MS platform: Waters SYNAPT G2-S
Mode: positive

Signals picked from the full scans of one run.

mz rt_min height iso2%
663.450 0.57 2.9e4 -
271.059 0.59 3.9e5 -
209.153 0.59 4.3e3 -
834.236 0.59 3.7e3 -
315.085 0.59 3.6e3 -
221.152 0.59 3.0e3 -
216.138 0.61 4.7e5 -
202.121 0.61 6.2e4 -
145.087 0.61 1.7e4 -
214.122 0.61 1.3e4 -
188.106 0.61 1.0e4 -
179.142 0.61 3.0e3 -
285.075 0.63 5.0e4 -
313.070 0.63 4.3e4 -
225.053 0.63 1.4e4 -
119.085 0.63 5.7e3 -
255.064 0.64 1.2e6 -
234.148 0.64 2.1e5 -
190.122 0.64 4.1e4 -
211.169 0.64 2.2e4 -
175.147 0.64 2.0e4 -
193.158 0.64 1.8e4 -
121.101 0.64 1.5e4 -
199.075 0.64 8.9e3 -
123.044 0.64 7.2e3 -
329.064 0.64 7.2e3 -
251.161 0.64 7.1e3 -
243.101 0.64 7.1e3 -
192.138 0.64 6.2e3 -
271.082 0.64 4.9e3 -
105.069 0.64 4.9e3 -
152.062 0.64 4.3e3 -
133.101 0.64 4.2e3 -
123.116 0.64 4.1e3 -
237.054 0.64 4.0e3 -
148.075 0.64 4.0e3 -
133.064 0.64 3.2e3 -
107.085 0.64 3.0e3 -
125.095 0.64 3.0e3 -
230.117 0.66 9.2e3 -
458.470 0.66 7.3e3 -
176.106 0.66 7.2e3 -
173.132 0.66 5.3e3 -
249.146 0.66 3.9e3 -
204.101 0.66 2.9e3 -
174.091 0.68 2.1e4 -
164.070 0.68 1.5e4 -
257.080 0.68 9.2e3 -
301.069 0.68 8.7e3 -
449.251 0.68 4.9e3 -
176.070 0.68 4.6e3 -
309.014 0.68 4.5e3 -
165.054 0.68 4.2e3 -
160.076 0.68 4.0e3 -
267.156 0.68 3.9e3 -
193.049 0.68 3.9e3 -
273.075 0.68 3.4e3 -
265.141 0.68 3.3e3 -
228.102 0.68 3.0e3 -
271.059 0.69 3.2e5 -
122.060 0.69 1.7e4 -
287.054 0.69 1.1e4 -
353.031 0.69 1.0e4 -
270.051 0.69 7.6e3 -
246.111 0.69 7.0e3 -
367.010 0.69 5.0e3 -
196.133 0.69 4.5e3 -
255.064 0.71 4.6e5 -
134.059 0.71 3.3e5 -
441.200 0.71 3.7e4 -
106.065 0.71 2.3e4 -
110.060 0.71 1.2e4 -
118.065 0.71 6.3e3 -
177.102 0.71 5.8e3 -
225.159 0.71 3.6e3 -
162.054 0.73 6.5e4 -
409.020 0.73 3.1e4 -
329.064 0.73 1.7e4 -
140.070 0.73 8.2e3 -
269.171 0.73 4.7e3 -
165.102 0.73 4.4e3 -
315.085 0.73 4.1e3 -
144.045 0.73 3.8e3 -
166.086 0.73 3.5e3 -
284.330 0.73 3.2e3 -
285.074 0.75 1.3e5 -
209.128 0.75 4.9e4 -
127.086 0.75 5.3e3 -
149.059 0.75 4.6e3 -
196.096 0.75 4.5e3 -
124.042 0.75 4.0e3 -
211.143 0.75 3.8e3 -
351.015 0.76 1.1e5 -
122.059 0.76 1.1e5 -
202.016 0.76 8.4e4 -
301.069 0.76 1.9e4 -
203.117 0.76 7.4e3 -
162.091 0.76 5.3e3 -
151.122 0.76 5.0e3 -
152.070 0.76 4.5e3 -
112.075 0.76 4.1e3 -
207.112 0.76 3.8e3 -
227.139 0.76 3.2e3 -
335.021 0.78 7.2e4 -
344.151 0.78 6.1e4 -
346.167 0.78 2.9e4 -
295.077 0.78 2.8e4 -
168.113 0.78 2.7e4 -
166.049 0.78 1.4e4 -
283.174 0.78 1.2e4 -
219.137 0.78 1.0e4 -
237.123 0.78 7.7e3 -
179.142 0.78 6.2e3 -
108.044 0.78 6.0e3 -
154.097 0.78 5.9e3 -
262.109 0.78 5.0e3 -
137.107 0.78 4.4e3 -
235.107 0.78 4.3e3 -
137.060 0.78 4.3e3 -
191.142 0.78 4.3e3 -
205.121 0.78 4.1e3 -
146.060 0.78 4.1e3 -
168.079 0.78 4.1e3 -
178.086 0.78 4.0e3 -
297.137 0.78 3.9e3 -
153.054 0.78 3.8e3 -
153.089 0.78 3.6e3 -
145.101 0.78 3.5e3 -
135.080 0.78 3.5e3 -
123.116 0.78 3.5e3 -
189.101 0.78 3.4e3 -
137.096 0.78 3.4e3 -
181.086 0.78 3.3e3 -
169.133 0.78 3.2e3 -
251.163 0.78 3.2e3 -
131.085 0.78 3.1e3 -
114.066 0.78 3.1e3 -
182.081 0.78 3.0e3 -
159.116 0.78 3.0e3 -
179.106 0.78 2.9e3 -
150.091 0.78 2.9e3 -
126.054 0.78 2.9e3 -
276.125 0.78 2.9e3 -
234.148 0.80 3.6e4 -
215.084 0.80 1.8e4 -
127.039 0.80 1.5e4 -
279.082 0.80 8.8e3 -
151.111 0.80 7.2e3 -
190.086 0.80 6.7e3 -
174.091 0.80 6.7e3 -
126.021 0.80 6.7e3 -
167.081 0.80 5.8e3 -
313.069 0.80 5.7e3 -
237.148 0.80 5.7e3 -
268.154 0.80 5.5e3 -
220.063 0.80 4.8e3 -
265.154 0.80 4.8e3 -
149.096 0.80 4.7e3 -
238.144 0.80 4.6e3 -
356.242 0.80 4.4e3 -
226.143 0.80 4.3e3 -
191.106 0.80 4.3e3 -
197.128 0.80 4.2e3 -
189.126 0.80 4.2e3 -
216.137 0.80 3.8e3 -
177.127 0.80 3.8e3 -
163.111 0.80 3.7e3 -
211.107 0.80 3.6e3 -
235.132 0.80 3.4e3 -
231.139 0.80 3.4e3 -
195.101 0.80 3.3e3 -
242.174 0.80 3.1e3 -
109.101 0.80 3.1e3 -
147.116 0.80 2.9e3 -
221.152 0.80 2.9e3 -
251.150 0.80 2.9e3 -
165.127 0.80 2.9e3 -
411.182 0.81 3.6e4 -
140.081 0.81 2.0e4 -
245.094 0.81 1.5e4 -
266.137 0.81 1.1e4 -
239.138 0.81 8.5e3 -
394.148 0.81 8.4e3 -
278.135 0.81 7.9e3 -
244.153 0.81 5.8e3 -
134.096 0.81 5.8e3 -
223.143 0.81 5.6e3 -
376.221 0.81 5.5e3 -
330.226 0.81 5.1e3 -
310.161 0.84 4.2e4 -
398.252 0.84 1.2e4 -
252.158 0.84 7.6e3 -
256.153 0.84 5.5e3 -
166.122 0.84 4.2e3 -
345.186 0.84 3.6e3 -
325.150 0.84 3.4e3 -
342.226 0.84 3.2e3 -
250.143 0.84 3.1e3 -
153.065 0.86 3.8e4 -
188.073 0.86 1.5e4 -
270.169 0.86 1.1e4 -
168.065 0.86 4.0e3 -
208.096 0.86 3.9e3 -
240.159 0.86 3.8e3 -
136.039 0.88 8.7e4 -
154.049 0.88 1.7e4 -
264.120 0.88 6.2e3 -
213.123 0.88 2.9e3 -
211.118 0.89 1.3e4 -
242.138 0.89 5.7e3 -
281.149 0.89 3.4e3 -
154.086 0.95 4.1e3 -
142.086 1.01 3.6e3 -
181.097 1.03 5.9e3 -
684.199 1.03 5.7e3 50
610.181 1.03 4.0e3 36
759.219 1.03 3.6e3 -
760.216 1.03 3.1e3 22
332.330 1.05 6.4e4 2
458.470 1.05 3.1e3 -
199.107 1.07 4.6e3 -
298.096 1.07 4.0e3 -
136.061 1.08 4.2e3 -
270.169 1.11 7.1e3 -
252.159 1.11 6.3e3 -
183.112 1.11 4.3e3 -
122.071 1.11 3.5e3 -
154.097 1.13 8.2e3 -
184.096 1.13 6.8e3 -
140.070 1.13 6.0e3 -
125.071 1.13 4.3e3 -
160.096 1.13 2.9e3 -
292.151 1.15 4.9e3 -
152.070 1.15 4.2e3 -
278.135 1.16 6.8e3 -
194.190 1.16 3.8e3 -
294.109 1.16 3.6e3 -
167.081 1.16 3.2e3 -
374.252 1.18 8.4e3 -
308.125 1.20 3.7e3 -
150.055 1.21 2.3e4 -
319.126 1.21 5.9e3 -
139.097 1.21 5.7e3 -
335.099 1.21 3.9e3 -
297.143 1.21 3.3e3 -
251.091 1.23 5.4e3 -
289.115 1.23 4.9e3 -
310.163 1.23 4.6e3 -
317.038 1.23 4.5e3 -
301.064 1.23 3.7e3 -
167.092 1.27 2.5e4 -
246.133 1.27 3.0e3 -
161.107 1.38 4.0e4 -
212.102 1.38 3.1e3 -
235.118 1.40 1.4e4 -
197.128 1.40 9.8e3 -
268.095 1.43 3.3e3 -
299.952 1.43 2.9e3 -
327.046 1.45 5.6e3 -
321.059 1.45 5.6e3 -
305.088 1.45 3.2e3 -
311.073 1.47 1.2e4 -
252.120 1.47 1.0e4 -
255.065 1.47 5.5e3 -
324.059 1.47 3.2e3 -
150.055 1.47 3.1e3 -
130.086 1.48 6.5e3 -
166.122 1.48 3.5e3 -
360.361 1.50 5.3e4 -
266.137 1.50 4.2e3 -
514.533 1.50 3.8e3 -
458.470 1.50 3.7e3 -
151.061 1.52 5.3e3 -
155.081 1.52 5.2e3 -
127.039 1.52 4.1e3 -
610.182 1.52 3.2e3 -
332.330 1.53 7.6e4 3
136.061 1.53 3.4e4 -
268.103 1.53 2.0e4 -
144.080 1.53 1.0e4 -
230.138 1.53 3.7e3 -
304.299 1.53 3.5e3 -
139.050 1.55 4.9e4 -
316.211 1.55 7.8e3 -
210.185 1.55 4.6e3 -
135.091 1.55 3.2e3 -
259.096 1.59 3.5e3 -
142.086 1.65 6.4e3 -
150.055 1.70 4.1e3 -
169.133 1.73 3.0e3 -
177.102 1.77 1.2e5 1
116.107 1.77 8.3e3 -
149.071 1.77 3.8e3 -
150.077 1.80 3.5e3 -
227.125 1.87 4.6e3 -
149.107 1.89 7.6e4 -
184.063 1.93 8.9e3 -
130.122 1.97 2.1e4 -
112.112 1.97 6.1e3 -
222.019 1.97 4.9e3 -
104.107 1.97 3.1e3 -
114.066 1.99 1.1e5 -
183.113 2.00 3.9e3 -
118.122 2.04 3.2e3 -
130.065 2.11 6.4e3 -
166.086 2.11 3.3e3 -
112.050 2.12 1.3e4 -
150.055 2.12 1.1e4 -
258.108 2.12 5.9e3 -
316.211 2.14 5.3e3 -
300.216 2.14 4.0e3 -
180.102 2.14 3.5e3 -
166.072 2.19 1.2e5 -
366.154 2.19 1.6e4 -
149.046 2.19 7.4e3 -
457.088 2.19 6.6e3 12
126.066 2.19 5.4e3 -
297.057 2.19 4.1e3 -
190.122 2.19 3.5e3 -
187.123 2.19 3.0e3 -
124.050 2.19 3.0e3 -
190.050 2.20 1.3e4 -
144.044 2.20 5.0e3 -
259.078 2.20 3.4e3 -
146.117 2.20 3.3e3 -
125.107 2.20 3.1e3 -
172.039 2.20 2.9e3 -
275.110 2.22 5.2e3 7
269.075 2.22 3.3e3 -
441.114 2.22 3.2e3 -
436.159 2.24 3.5e3 -
180.087 2.24 3.3e3 -
271.092 2.24 2.9e3 -
174.149 2.25 8.5e3 -
227.102 2.25 5.1e3 -
243.101 2.25 3.9e3 -
179.081 2.27 5.9e3 -
139.050 2.27 3.9e3 -
137.046 2.31 5.3e3 -
758.219 2.32 5.0e3 59
832.238 2.34 3.1e3 -
200.128 2.36 9.8e3 -
684.200 2.37 5.4e3 -
130.122 2.39 1.5e4 -
112.112 2.39 8.5e3 -
165.102 2.43 2.7e4 -
410.180 2.43 4.4e3 -
317.094 2.47 5.3e3 -
475.137 2.47 3.1e3 -
159.051 2.49 6.6e3 -
177.102 2.66 5.4e3 5
138.055 2.72 2.3e4 -
334.121 2.72 5.1e3 -
297.144 2.72 4.3e3 -
279.133 2.72 4.1e3 -
492.164 2.72 3.7e3 -
175.123 2.72 2.9e3 13
176.077 2.74 4.5e3 -
650.206 2.74 3.1e3 -
271.059 2.81 1.0e4 -
447.091 2.81 8.3e3 8
170.081 2.81 6.1e3 -
150.091 2.83 9.5e3 -
270.169 2.86 3.5e3 -
377.144 2.88 6.3e3 -
148.133 2.90 3.6e3 -
130.065 2.95 9.8e3 -
104.107 2.96 7.3e3 -
160.133 3.01 6.6e3 -
446.052 3.08 5.0e3 -
124.075 3.08 4.7e3 -
499.055 3.08 4.0e3 71
444.055 3.10 4.2e3 -
340.047 3.10 2.9e3 -
338.049 3.13 3.9e3 -
448.049 3.13 3.2e3 -
497.058 3.15 2.9e3 -
147.044 3.23 6.5e3 -
116.107 3.26 1.3e4 -
316.211 3.26 5.0e3 -
297.144 3.26 4.4e3 -
137.045 3.26 3.5e3 -
335.099 3.30 3.7e3 8
366.153 3.33 1.8e4 5
319.125 3.33 7.4e3 -
299.159 3.33 3.2e3 -
187.123 3.33 2.8e3 -
263.138 3.35 8.5e3 -
280.165 3.35 7.7e3 -
116.070 3.35 4.0e3 -
190.122 3.35 4.0e3 -
374.252 3.35 3.7e3 -
251.138 3.36 4.8e3 -
279.133 3.38 1.1e4 -
175.122 3.38 8.4e3 4
237.123 3.38 6.5e3 -
259.096 3.38 4.7e3 -
219.112 3.38 3.3e3 -
148.112 3.38 3.2e3 -
134.096 3.38 3.0e3 -
